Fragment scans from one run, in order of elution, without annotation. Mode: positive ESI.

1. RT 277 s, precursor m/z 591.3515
279.1925 20
278.1906 100
234.1360 4
233.1308 15
117.0691 4

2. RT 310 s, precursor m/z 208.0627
184.1132 100
156.0794 19
150.0647 25
148.0839 33
130.9999 34
130.8852 17
105.0723 25
84.9607 46

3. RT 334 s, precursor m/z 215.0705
213.1103 14
212.1070 96
196.1133 4
185.1152 13
184.1118 100
156.0822 5
121.0165 5
103.0064 11
84.9964 10

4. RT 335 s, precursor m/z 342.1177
342.1171 20
334.0954 32
328.1006 12
319.0993 8
317.0888 4
316.0859 28
314.0847 19
298.0753 15
286.1114 5
280.0639 14
269.1003 20
268.0973 100
213.1098 4
212.1056 10

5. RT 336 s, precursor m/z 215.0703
213.1101 5
212.1065 94
185.1176 14
184.1123 100
168.0810 4
156.0804 8
121.0161 6
103.0057 7
84.9945 4
84.9584 5

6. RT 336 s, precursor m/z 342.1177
342.1199 16
334.0963 32
328.1031 13
319.1015 7
316.0865 26
314.0869 22
298.0775 13
280.0700 11
269.1026 23
268.0966 100
212.1072 8
184.1123 8
168.8643 6
95.0145 5

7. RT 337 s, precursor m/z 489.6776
489.6750 7
388.1072 12
343.1191 9
342.1165 100
334.0965 17
333.1133 36
329.1041 8
328.1010 57
319.0976 20
316.0859 6
314.0869 30
305.0802 8
269.0967 7
268.0972 40

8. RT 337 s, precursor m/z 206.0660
185.1178 9
184.1125 100
103.0068 5
83.0593 6
56.9673 5

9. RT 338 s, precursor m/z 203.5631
185.1155 14
184.1124 100
109.0992 12
103.0046 13

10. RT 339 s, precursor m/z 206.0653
196.1100 11
185.1161 20
184.1126 100

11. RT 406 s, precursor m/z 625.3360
625.3345 6
623.0320 26
622.0288 100
558.0159 4
540.0064 12
477.9902 4

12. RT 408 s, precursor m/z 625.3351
623.0326 28
622.0287 100
558.0179 4
540.0052 10
477.9891 4

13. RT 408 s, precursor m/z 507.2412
507.2398 100
478.2373 7
477.2312 35
448.2209 7
447.2206 30
417.2123 22
387.1973 15
357.1916 11
327.1781 37
305.0828 10
275.0735 12
245.0612 23
215.0536 11
185.1543 11

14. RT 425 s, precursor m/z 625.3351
625.3337 4
623.0314 25
622.0292 100
558.0163 4
541.0058 3
540.0060 12
477.9898 5

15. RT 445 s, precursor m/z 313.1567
311.1183 6
275.0976 5
225.0626 5
207.0537 43
204.0907 5
189.0428 35
181.0379 7
178.1299 16
177.1274 100
163.0773 6
163.0272 21
161.0959 35
145.0157 17
100.9907 6

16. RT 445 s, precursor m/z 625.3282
625.3263 12
623.0308 25
622.0282 100
558.0165 4
540.0063 12
477.9923 5

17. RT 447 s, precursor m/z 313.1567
293.1128 5
225.0644 12
208.0573 8
207.0542 44
189.0441 28
181.0393 12
178.1322 12
177.1277 100
163.0273 19
162.0997 13
161.0958 41
145.0171 16
105.0706 5
100.9916 11

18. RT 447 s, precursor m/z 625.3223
623.0309 26
622.0281 100
558.0195 4
540.0051 12
477.9901 4

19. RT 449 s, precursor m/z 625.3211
623.0318 28
622.0285 100
558.0184 4
540.0063 15
477.9899 5
475.9926 4
393.9710 3

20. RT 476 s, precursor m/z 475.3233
475.3257 100
473.3276 5
363.1779 7
327.1777 6
307.1105 19
251.0454 12

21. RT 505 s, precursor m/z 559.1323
559.1316 100
357.0735 2

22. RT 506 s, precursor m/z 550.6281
550.6292 100
355.0680 7
299.0562 4
285.0105 5
281.0479 3
223.0598 5
209.0471 3
80.9469 3
73.0464 5

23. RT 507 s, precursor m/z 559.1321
559.1321 100
225.0426 3

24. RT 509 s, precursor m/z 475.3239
475.3244 100
473.3383 11
447.2131 9
184.8892 9

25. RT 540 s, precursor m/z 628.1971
626.3467 20
625.3367 22
371.0977 24
359.0304 21
357.0687 23
356.0695 29
355.0686 100
300.0628 16
299.0642 46
285.0093 35
281.0494 13
266.9997 12
225.0459 14
223.0627 39

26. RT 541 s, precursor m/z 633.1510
633.1511 100
419.6980 2
362.0292 2
357.0675 3
356.0719 1
300.0644 1

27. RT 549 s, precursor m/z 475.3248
475.3251 100
473.3965 11
473.3460 13
417.2088 8
387.1978 7
327.1767 14
242.8463 8
184.8876 16
82.9444 6

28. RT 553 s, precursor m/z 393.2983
393.2968 29
391.2081 25
251.1224 5
184.8864 12
184.0262 5
183.9998 6
174.0056 9
171.0135 6
170.0088 5
167.0324 5
166.0831 5
158.0104 5
150.0271 9
149.0222 100

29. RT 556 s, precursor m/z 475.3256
475.3236 100
473.3919 10
473.3490 16
447.2194 6
417.2096 6
387.1942 4
361.2003 5
327.1732 4
305.1291 5
251.0497 5
215.0534 4
209.0801 5
184.8925 5
107.9655 4

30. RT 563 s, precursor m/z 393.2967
393.2952 41
391.2101 100
333.1668 16
184.8891 17
171.0154 23
155.0004 15
149.0215 24

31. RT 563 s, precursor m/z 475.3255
475.3261 100
473.4865 2
473.3431 11
472.2588 5
448.2137 4
447.2189 6
417.2094 7
327.1790 8
245.0668 2
184.8873 4

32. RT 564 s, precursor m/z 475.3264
475.3243 100
473.3461 9
447.2170 4
431.2543 2
417.2047 7
387.1980 4
357.1839 3
327.1810 7
307.1169 2
215.0518 3
197.0786 2
185.1537 2
184.8864 8
95.0874 3

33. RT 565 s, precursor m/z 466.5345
466.5346 100
464.5285 6
349.2014 3
268.2999 3
179.1054 3

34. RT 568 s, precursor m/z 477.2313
477.2328 23
475.3238 100
474.3296 5
447.2142 10
417.2087 18
388.1988 4
387.1930 5
327.1774 9
244.8401 5
220.0774 4
185.1521 6
184.8898 6
181.0808 4
80.9451 5

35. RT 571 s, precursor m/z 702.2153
429.0897 24
371.1015 29
360.0295 13
359.0273 32
357.0635 20
356.0696 45
355.0678 100
341.0170 15
299.0609 44
285.0071 21
281.0475 20
225.0407 16
223.0639 36
167.0543 13

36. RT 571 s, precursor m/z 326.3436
326.3399 100
261.8942 9
245.8801 6
243.8831 5
235.8951 6
233.9003 13
231.9000 5
230.8727 8
215.8870 7
210.8842 5
186.2222 6
184.8866 7
123.0790 6
74.0621 8

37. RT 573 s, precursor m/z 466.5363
466.5344 100
464.5147 8
277.1087 3
268.2986 3
240.2702 3
189.0178 2
123.0687 3
80.9477 3

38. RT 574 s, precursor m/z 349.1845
349.1822 100
347.2001 16
291.1503 6
277.1773 5
235.1319 5
165.0519 5
123.0423 7
119.0876 5

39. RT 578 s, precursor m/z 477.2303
477.2273 13
475.3799 4
475.3241 100
448.2216 5
447.2179 4
417.2088 5
387.1928 4
327.1776 10
251.0464 5
242.8456 3
185.1583 3
80.9485 6

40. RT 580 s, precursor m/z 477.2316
477.2274 8
475.3255 100
474.3437 3
447.2148 4
417.2043 4
327.1751 7
80.9471 3

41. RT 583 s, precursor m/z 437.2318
437.2361 100
435.3040 8
435.2630 10
435.2202 14
377.2192 6
265.1039 6
209.0838 7
184.8886 9
179.0672 9
163.0775 5
124.0866 9

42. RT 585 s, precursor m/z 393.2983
391.2081 100
335.1839 7
196.0591 7
184.8876 9
171.0144 17
157.1003 7
156.0148 8
149.0240 11
137.0075 7
123.0785 8
116.9784 10
107.9654 10
99.0625 10
80.9462 7

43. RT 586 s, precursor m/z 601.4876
601.4833 100
281.1034 13
267.0873 21
247.0097 10
229.9999 14
229.0019 45
214.9856 19
214.0062 10
213.0077 30
210.9882 10
198.9921 25
197.0102 43
194.9951 40
178.9992 36

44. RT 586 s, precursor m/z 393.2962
393.3006 12
391.2083 100
391.1659 10
351.7872 8
335.1787 8
335.1481 8
251.1263 9
248.9908 8
203.1019 8
193.0816 8
184.8908 13
171.0160 13
153.0024 18
137.0061 9

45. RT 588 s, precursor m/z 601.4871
601.4846 100
281.1059 19
267.0941 15
247.0109 23
230.0008 16
229.0016 41
213.0064 49
210.9898 21
198.9891 24
197.0112 43
194.9957 50
180.9824 14
178.9996 40
164.9838 13

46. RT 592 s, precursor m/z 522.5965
522.5944 100
520.4943 7
520.2783 4
351.1953 4
277.1434 4
270.3142 4
251.1237 5
237.1111 5
195.0959 5
190.8999 4
123.0419 5
107.9672 4

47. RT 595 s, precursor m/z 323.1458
323.1458 99
321.2384 46
303.1425 53
265.1046 82
261.8940 99
251.9131 45
243.8850 94
238.8763 45
233.8987 100
215.8891 81
165.0519 74
129.0723 58
116.9704 61
107.0829 50

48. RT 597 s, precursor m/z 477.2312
477.2303 33
475.3256 100
475.2594 7
447.2112 14
417.2129 16
387.2002 13
357.1849 7
328.1818 7
327.1788 33
275.0740 8
245.0654 6
185.1531 7
103.0392 7
80.9472 7

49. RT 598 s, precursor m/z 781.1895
781.1849 100
430.0886 4
371.1003 6
359.0289 5
357.0662 11
356.0707 11
355.0703 8
301.0593 4
300.0670 4
299.0623 7
286.0130 4
285.0076 4
223.0631 5
167.0551 4

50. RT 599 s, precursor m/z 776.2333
429.0875 23
372.0982 17
371.1006 29
360.0277 17
359.0276 26
357.0652 24
356.0701 37
355.0690 100
341.0177 16
299.0617 41
285.0077 27
281.0518 14
225.0463 12
223.0642 33

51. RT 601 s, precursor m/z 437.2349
437.2328 100
435.2193 21
434.2973 5
321.1382 5
267.1219 6
251.1300 6
191.0653 6

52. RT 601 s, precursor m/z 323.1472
321.1571 77
303.1382 68
256.8925 71
243.8814 96
233.8983 88
220.8691 71
215.8895 100
192.8792 59
191.0655 65
186.2211 96
177.1255 66
116.9706 68
107.0858 58
81.0734 57

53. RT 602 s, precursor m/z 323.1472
321.1994 52
321.1492 60
303.1400 87
284.3287 44
267.1184 44
263.1578 60
261.8979 43
233.8975 100
230.8692 44
215.8916 40
192.8720 40
186.2207 44
133.1051 42
121.0997 46

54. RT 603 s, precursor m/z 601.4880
601.4845 100
281.1055 14
267.0888 19
247.0105 12
229.0005 52
214.9850 19
213.0058 36
210.9896 19
197.0114 44
196.9763 12
194.9952 43
180.9800 18
179.0004 35
164.9847 20

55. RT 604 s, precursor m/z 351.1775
351.1801 17
349.1830 100
295.1625 6
293.1725 6
263.1335 5
123.0821 5
123.0403 9

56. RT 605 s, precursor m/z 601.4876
601.4832 100
281.1069 11
267.0889 16
247.0122 19
229.0009 48
214.9853 23
213.0059 48
210.9897 20
198.9904 19
197.0103 39
194.9950 31
180.9798 22
179.0005 47
164.9839 17

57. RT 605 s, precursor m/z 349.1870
349.1826 100
347.1775 14
293.1364 14
291.1539 5
209.0777 5
149.0917 5
135.0838 5
100.0832 5
69.0706 6

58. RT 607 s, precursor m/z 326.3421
326.3405 100
261.8930 6
238.8793 3
233.8981 6
230.8701 3
228.8929 3
217.8834 3
215.8867 5
202.8591 4
186.2205 4
116.9717 4
115.9637 3
80.9482 3
74.0588 4

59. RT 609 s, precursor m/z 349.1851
349.1818 100
347.1782 15
293.1420 6
291.1523 9
291.1151 4
235.1328 4

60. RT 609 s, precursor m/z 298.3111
298.3091 100
256.2982 6
254.2829 7
137.0938 5
133.1020 9

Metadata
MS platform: maXis
Run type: pooled QC
